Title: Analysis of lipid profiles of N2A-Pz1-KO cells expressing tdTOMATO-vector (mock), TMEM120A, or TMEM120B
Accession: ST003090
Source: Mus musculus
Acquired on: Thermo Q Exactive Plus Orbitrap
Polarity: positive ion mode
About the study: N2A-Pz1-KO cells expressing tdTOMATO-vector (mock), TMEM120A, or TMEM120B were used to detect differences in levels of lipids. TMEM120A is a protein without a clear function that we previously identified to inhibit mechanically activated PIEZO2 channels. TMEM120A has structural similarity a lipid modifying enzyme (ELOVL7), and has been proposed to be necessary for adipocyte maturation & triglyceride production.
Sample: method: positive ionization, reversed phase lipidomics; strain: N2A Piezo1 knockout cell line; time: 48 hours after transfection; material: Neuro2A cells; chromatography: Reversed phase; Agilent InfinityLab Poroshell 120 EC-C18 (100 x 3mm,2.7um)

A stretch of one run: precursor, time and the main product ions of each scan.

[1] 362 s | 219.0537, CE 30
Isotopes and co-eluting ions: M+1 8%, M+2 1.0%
+ [<10%]: m/z 177.0428 195.0172 140.0016
++ [10-30%]: m/z 177.0066
+++ [30-70%]: m/z 116.9860 134.9963
++++ [>70%]: m/z 98.9757

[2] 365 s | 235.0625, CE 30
+ [<10%]: m/z 175.0043 174.9683 193.0161 155.9741 132.9786 152.9691 101.0601
++ [10-30%]: m/z 192.9792 193.0002
++++ [>70%]: m/z 132.9582 150.9687

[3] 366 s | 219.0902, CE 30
+ [<10%]: m/z 177.0429 195.0174 153.0068
++ [10-30%]: m/z 177.0066
+++ [30-70%]: m/z 134.9964
++++ [>70%]: m/z 98.9757 116.9860

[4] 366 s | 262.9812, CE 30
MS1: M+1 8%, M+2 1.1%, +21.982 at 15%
+ [<10%]: m/z 206.9889 161.0288 119.0190
++++ [>70%]: m/z 104.9926

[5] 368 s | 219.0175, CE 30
+ [<10%]: m/z 177.0428 195.0171
++ [10-30%]: m/z 177.0066
+++ [30-70%]: m/z 116.9860 134.9963
++++ [>70%]: m/z 98.9757

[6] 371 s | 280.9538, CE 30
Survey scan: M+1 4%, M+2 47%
+ [<10%]: m/z 98.9755 179.0015 101.0601 163.0753 58.0739 116.9866 97.0349
++ [10-30%]: m/z 150.0264 151.0282 197.0118 149.0231 57.0706
++++ [>70%]: m/z 104.9926

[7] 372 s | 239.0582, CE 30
+ [<10%]: m/z 176.9852 118.9801 102.1281 89.0602 134.9747 57.0343 196.9751 117.0912
++ [10-30%]: m/z 154.9644 194.9955 136.9539
+++ [30-70%]: m/z 59.0499
++++ [>70%]: m/z 163.0751 105.0338

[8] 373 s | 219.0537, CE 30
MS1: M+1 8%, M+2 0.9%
+ [<10%]: m/z 177.0428 195.0172 140.0016
++ [10-30%]: m/z 177.0066
+++ [30-70%]: m/z 116.9860 134.9963
++++ [>70%]: m/z 98.9757

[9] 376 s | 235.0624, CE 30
+ [<10%]: m/z 175.0049 174.9683 193.0158 132.9787 152.9689 155.9735
++ [10-30%]: m/z 192.9788 192.9999
++++ [>70%]: m/z 150.9686 132.9581

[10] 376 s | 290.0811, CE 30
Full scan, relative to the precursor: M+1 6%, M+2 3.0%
+ [<10%]: m/z 145.9666 230.0239 163.9771
++ [10-30%]: m/z 248.0341 246.0187
+++ [30-70%]: m/z 187.9767
++++ [>70%]: m/z 205.9873

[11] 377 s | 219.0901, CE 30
+ [<10%]: m/z 177.0428 195.0169
++ [10-30%]: m/z 177.0066
+++ [30-70%]: m/z 116.9860 134.9963
++++ [>70%]: m/z 98.9757

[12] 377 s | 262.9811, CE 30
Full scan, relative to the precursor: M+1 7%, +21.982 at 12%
+ [<10%]: m/z 161.0295 206.9888 262.9804
++++ [>70%]: m/z 104.9926

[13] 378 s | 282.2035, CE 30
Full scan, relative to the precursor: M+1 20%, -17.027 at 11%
+ [<10%]: m/z 59.0499 97.0387 250.1512 88.1127 97.9458 125.9693
++ [10-30%]: m/z 104.9924
+++ [30-70%]: m/z 282.2012
++++ [>70%]: m/z 250.1772

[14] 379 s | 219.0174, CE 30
+ [<10%]: m/z 177.0428 195.0170
++ [10-30%]: m/z 177.0066
+++ [30-70%]: m/z 116.9860 134.9963
++++ [>70%]: m/z 98.9757

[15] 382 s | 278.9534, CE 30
+ [<10%]: m/z 104.9925
++ [10-30%]: m/z 57.0707
++++ [>70%]: m/z 149.0231

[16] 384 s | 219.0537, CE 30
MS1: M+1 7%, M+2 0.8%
+ [<10%]: m/z 177.0428 195.0171
++ [10-30%]: m/z 177.0065
+++ [30-70%]: m/z 116.9860 134.9963
++++ [>70%]: m/z 98.9757

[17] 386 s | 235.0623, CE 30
+ [<10%]: m/z 175.0045 174.9683 193.0157 155.9738 192.9997
++ [10-30%]: m/z 192.9790
++++ [>70%]: m/z 132.9581 150.9686

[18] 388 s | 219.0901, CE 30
+ [<10%]: m/z 177.0428 195.0171 153.0068
++ [10-30%]: m/z 177.0066
+++ [30-70%]: m/z 134.9963
++++ [>70%]: m/z 98.9757 116.9860

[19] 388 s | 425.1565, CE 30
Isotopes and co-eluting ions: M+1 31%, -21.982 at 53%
+ [<10%]: m/z 97.0377 392.1339 69.0960 61.0023
++++ [>70%]: m/z 425.1565

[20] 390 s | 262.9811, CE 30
+ [<10%]: m/z 97.0378 206.9876 161.0657 119.0190 262.9812 161.0297 180.9786
++ [10-30%]: m/z 235.0853 219.0908
++++ [>70%]: m/z 104.9926

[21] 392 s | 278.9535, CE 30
++ [10-30%]: m/z 57.0707 104.9926
++++ [>70%]: m/z 149.0231

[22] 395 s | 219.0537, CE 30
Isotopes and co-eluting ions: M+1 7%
+ [<10%]: m/z 177.0427 195.0174
++ [10-30%]: m/z 177.0067
+++ [30-70%]: m/z 116.9860 134.9963
++++ [>70%]: m/z 98.9757

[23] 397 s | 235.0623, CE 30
+ [<10%]: m/z 175.0045 174.9682 193.0151 155.9738
++ [10-30%]: m/z 192.9790
++++ [>70%]: m/z 132.9581 150.9686

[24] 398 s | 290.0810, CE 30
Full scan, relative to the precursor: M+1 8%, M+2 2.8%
+ [<10%]: m/z 145.9666 272.2574 163.9770 169.9661 198.2212 230.0237
++ [10-30%]: m/z 248.0343 246.0183
+++ [30-70%]: m/z 187.9767
++++ [>70%]: m/z 205.9873

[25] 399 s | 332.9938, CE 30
+ [<10%]: m/z 134.9963 248.9369 105.0339 313.9619 106.0372 276.9087 97.0347 318.9220
++ [10-30%]: m/z 272.9359 308.9554 98.9846
+++ [30-70%]: m/z 150.0629 98.9756 116.9859
++++ [>70%]: m/z 290.9468 149.0595

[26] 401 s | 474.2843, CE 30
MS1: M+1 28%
++++ [>70%]: m/z 88.1126

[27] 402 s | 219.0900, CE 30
+ [<10%]: m/z 177.0428 195.0173
++ [10-30%]: m/z 177.0066
+++ [30-70%]: m/z 134.9963
++++ [>70%]: m/z 98.9757 116.9860

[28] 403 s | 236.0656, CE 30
+ [<10%]: m/z 176.0075 192.9785 194.0192 175.9714 155.9740
++ [10-30%]: m/z 193.9809 159.0652
+++ [30-70%]: m/z 151.9703 133.9600
++++ [>70%]: m/z 132.9581 150.9686

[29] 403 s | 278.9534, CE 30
++ [10-30%]: m/z 57.0707 104.9926
++++ [>70%]: m/z 149.0231

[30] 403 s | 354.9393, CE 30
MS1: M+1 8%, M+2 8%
+ [<10%]: m/z 144.0033 50.9591
++ [10-30%]: m/z 312.9156 330.9170 312.9548 97.0337 353.1187 202.9616 97.0391 88.0866
++++ [>70%]: m/z 198.9887 180.9776
